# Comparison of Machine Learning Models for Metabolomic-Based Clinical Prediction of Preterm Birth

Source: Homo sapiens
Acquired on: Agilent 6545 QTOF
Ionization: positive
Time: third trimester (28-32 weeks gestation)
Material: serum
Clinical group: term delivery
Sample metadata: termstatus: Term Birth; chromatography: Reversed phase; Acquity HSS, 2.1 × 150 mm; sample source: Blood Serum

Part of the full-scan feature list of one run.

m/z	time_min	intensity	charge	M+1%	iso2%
248.127	3.84	1.4e3	-	-	-
177.051	3.84	9.8e2	-	-	-
291.131	3.84	1.2e3	-	-	-
111.080	3.84	9.9e2	-	-	-
243.083	3.85	3.4e3	-	-	-
269.130	3.85	1.2e3	-	-	-
152.107	3.85	1.1e3	-	-	-
361.172	3.85	8.8e2	-	-	-
294.132	3.85	2.2e3	-	-	-
247.143	3.85	1.9e3	1	28	-
505.300	3.85	1.9e3	1	28	-
529.292	3.85	1.4e3	1	24	-
290.158	3.85	1.3e3	-	-	-
484.260	3.85	9.5e2	-	-	-
237.109	3.86	1.2e3	-	-	-
185.115	3.87	3.5e3	1	12	-
543.277	3.87	1.3e3	-	-	-
301.125	3.87	8.9e2	-	-	-
285.129	3.87	6.0e3	1	12	11
225.073	3.87	5.4e3	1	13	-
307.128	3.87	5.1e3	1	18	-
215.088	3.87	3.4e3	-	-	-
142.976	3.87	9.1e2	-	-	-
202.180	3.88	1.4e3	-	-	-
524.282	3.88	1.1e3	-	-	-
195.062	3.88	1.7e3	-	-	-
257.135	3.89	1.8e3	-	-	-
101.950	3.89	1.5e3	-	-	-
196.095	3.89	3.5e3	-	-	-
138.091	3.89	2.7e3	-	-	-
171.065	3.89	2.4e3	-	-	-
193.046	3.90	5.9e3	1	11	-
250.083	3.90	9.9e2	-	-	-
310.127	3.90	8.3e2	-	-	-
191.044	3.90	1.3e3	-	-	-
308.109	3.90	1.3e3	-	-	-
194.080	3.90	9.1e2	-	-	-
215.025	3.90	8.1e2	-	-	-
233.126	3.91	5.9e3	-	-	-
243.119	3.92	6.2e3	1	12	-
359.166	3.92	3.7e3	1	15	-
199.057	3.92	2.9e3	-	-	-
330.177	3.92	2.6e3	1	19	-
240.158	3.92	1.3e3	-	-	-
179.127	3.92	2.7e3	-	-	-
125.107	3.92	2.6e3	-	-	-
144.101	3.93	5.5e3	1	8	-
197.128	3.93	2.5e3	1	15	-
208.094	3.93	1.8e3	-	-	-
478.250	3.93	1.6e3	-	-	-
88.039	3.93	1.5e3	-	-	-
270.130	3.93	1.1e3	-	-	-
289.124	3.93	7.1e3	1	10	-
147.040	3.93	2.1e3	-	-	-
225.159	3.93	1.2e3	-	-	-
247.172	3.93	1.2e3	-	-	-
125.059	3.94	5.8e3	1	9	-
191.029	3.94	2.6e3	-	-	-
650.312	3.94	2.1e3	1	32	-
445.230	3.94	8.3e2	-	-	-
125.541	3.94	1.0e3	-	-	-
241.067	3.94	9.0e2	-	-	-
185.012	3.94	8.4e2	-	-	-
344.226	3.95	4.6e3	1	14	-
123.080	3.95	2.9e3	-	-	-
194.117	3.95	2.2e3	-	-	-
327.200	3.95	1.5e3	-	-	-
176.068	3.95	2.8e3	-	-	-
303.131	3.95	2.2e3	-	-	-
141.034	3.95	1.6e3	-	-	-
256.118	3.95	9.6e2	-	-	-
101.522	3.95	8.4e2	-	-	-
105.033	3.96	5.6e3	1	10	-
206.012	3.96	3.5e3	1	11	-
80.507	3.96	2.7e3	-	-	-
211.057	3.96	2.3e3	-	-	-
247.078	3.96	1.9e3	-	-	-
345.176	3.96	1.6e3	-	-	-
77.038	3.96	1.4e3	-	-	-
255.170	3.96	1.4e3	-	-	-
183.078	3.96	1.3e3	-	-	-
144.042	3.96	1.1e3	-	-	-
160.133	3.96	9.9e2	-	-	-
126.531	3.96	9.7e2	-	-	-
192.063	3.96	3.4e3	-	-	-
207.071	3.96	1.5e3	-	-	-
121.533	3.96	1.2e3	-	-	-
404.214	3.97	3.7e3	-	-	-
163.038	3.97	1.7e3	-	-	-
170.081	3.97	8.3e2	-	-	-
124.075	3.98	1.5e3	-	-	-
216.074	3.98	1.3e3	-	-	-
229.140	3.98	8.5e2	-	-	-
183.062	3.98	4.0e3	1	10	-
515.282	3.99	5.0e3	1	24	-
218.138	3.99	1.1e3	-	-	-
499.250	3.99	1.0e3	-	-	-
165.091	3.99	8.9e2	-	-	-
144.081	3.99	6.2e3	1	9	-
188.069	3.99	1.4e3	-	-	-
